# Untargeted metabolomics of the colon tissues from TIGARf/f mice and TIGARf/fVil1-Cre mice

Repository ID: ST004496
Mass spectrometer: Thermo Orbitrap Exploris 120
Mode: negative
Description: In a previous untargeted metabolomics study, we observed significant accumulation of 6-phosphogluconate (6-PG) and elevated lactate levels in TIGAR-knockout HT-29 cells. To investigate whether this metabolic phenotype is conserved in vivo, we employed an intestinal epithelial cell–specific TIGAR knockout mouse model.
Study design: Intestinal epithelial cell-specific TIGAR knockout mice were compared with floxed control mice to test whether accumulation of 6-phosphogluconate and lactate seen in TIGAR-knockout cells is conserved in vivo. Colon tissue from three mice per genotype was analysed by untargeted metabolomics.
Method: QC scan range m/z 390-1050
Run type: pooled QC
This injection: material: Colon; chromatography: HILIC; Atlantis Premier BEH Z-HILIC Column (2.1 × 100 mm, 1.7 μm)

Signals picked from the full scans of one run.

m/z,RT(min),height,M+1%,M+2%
842.005,5.69,2.8e4,-,-
431.990,5.69,2.7e4,-,-
978.991,5.69,2.7e4,28,-
937.007,5.69,2.7e4,-,-
735.957,5.69,2.5e4,-,-
529.964,5.69,2.5e4,-,-
693.971,5.69,2.4e4,-,-
653.955,5.69,2.4e4,-,-
817.960,5.69,2.1e4,-,-
775.975,5.69,2.1e4,-,-
516.968,5.69,1.7e4,-,-
1019.009,5.69,1.7e4,-,-
571.952,5.69,1.7e4,-,-
584.950,5.69,1.5e4,-,-
899.963,5.69,1.5e4,-,-
924.008,5.69,1.5e4,-,-
669.008,5.69,1.4e4,-,-
404.970,5.69,1.2e4,-,-
489.949,5.69,1.2e4,-,-
406.970,5.69,1.1e4,-,-
981.967,5.69,1.1e4,-,-
706.971,5.69,1.1e4,-,-
569.103,5.71,2.3e4,-,-
487.100,5.71,2.2e4,-,-
652.958,5.71,1.9e4,-,-
570.955,5.71,1.8e4,-,-
733.903,5.71,1.7e4,-,-
690.910,5.71,1.6e4,-,-
488.954,5.71,1.5e4,-,-
734.960,5.71,1.4e4,-,-
535.037,5.72,3.4e4,-,-
504.923,5.72,1.5e4,-,-
624.880,5.72,1.1e4,-,-
692.888,5.73,2.2e4,-,-
462.936,5.73,1.6e4,-,-
790.866,5.73,1.5e4,45,-
547.913,5.73,1.4e4,-,-
646.863,5.73,1.1e4,-,-
566.840,5.74,4.4e4,-,-
500.810,5.74,4.2e4,-,-
733.099,5.74,3.9e4,-,-
755.081,5.74,3.6e4,-,-
522.876,5.74,3.3e4,-,-
648.842,5.74,3.0e4,15,-
604.878,5.74,3.0e4,-,-
402.833,5.74,3.0e4,-,-
456.846,5.74,3.0e4,-,-
478.829,5.74,2.7e4,-,-
522.792,5.74,2.6e4,-,-
544.774,5.74,2.5e4,-,-
717.125,5.74,2.4e4,-,-
443.847,5.74,2.4e4,-,-
576.805,5.74,2.3e4,-,-
487.811,5.74,2.2e4,-,-
730.844,5.74,2.2e4,-,-
598.787,5.74,2.2e4,-,-
440.873,5.74,2.2e4,-,-
875.039,5.74,2.1e4,-,-
582.813,5.74,1.9e4,-,-
462.854,5.74,1.9e4,-,-
777.063,5.74,1.8e4,-,-
528.882,5.74,1.8e4,-,-
642.751,5.74,1.8e4,-,-
460.817,5.74,1.7e4,-,-
664.814,5.74,1.6e4,-,-
465.829,5.74,1.6e4,-,-
897.028,5.74,1.5e4,-,-
746.818,5.74,1.5e4,-,-
482.800,5.74,1.4e4,-,-
585.788,5.74,1.4e4,-,-
620.769,5.74,1.4e4,-,-
812.849,5.74,1.4e4,-,-
626.776,5.74,1.4e4,-,-
853.058,5.74,1.4e4,-,-
881.048,5.74,1.3e4,-,-
525.850,5.74,1.3e4,-,-
828.820,5.74,1.3e4,-,-
560.747,5.74,1.3e4,-,-
563.806,5.74,1.2e4,-,-
425.836,5.74,1.2e4,-,-
799.127,5.74,1.2e4,-,-
566.868,5.74,1.2e4,-,-
460.792,5.74,1.2e4,-,-
400.854,5.74,1.2e4,-,-
569.814,5.74,1.2e4,-,-
504.781,5.74,1.2e4,-,-
564.859,5.74,1.1e4,-,-
438.836,5.74,1.1e4,-,-
708.777,5.74,1.1e4,-,-
720.100,5.74,1.1e4,-,-
447.818,5.74,1.1e4,-,-
670.908,5.74,4.5e4,-,-
427.873,5.74,3.7e4,-,-
509.876,5.74,3.1e4,-,-
482.857,5.74,1.6e4,-,-
500.884,5.74,1.5e4,-,-
418.881,5.74,1.5e4,-,-
610.884,5.74,1.4e4,-,-
582.890,5.74,1.4e4,-,-
686.879,5.75,2.9e4,-,-
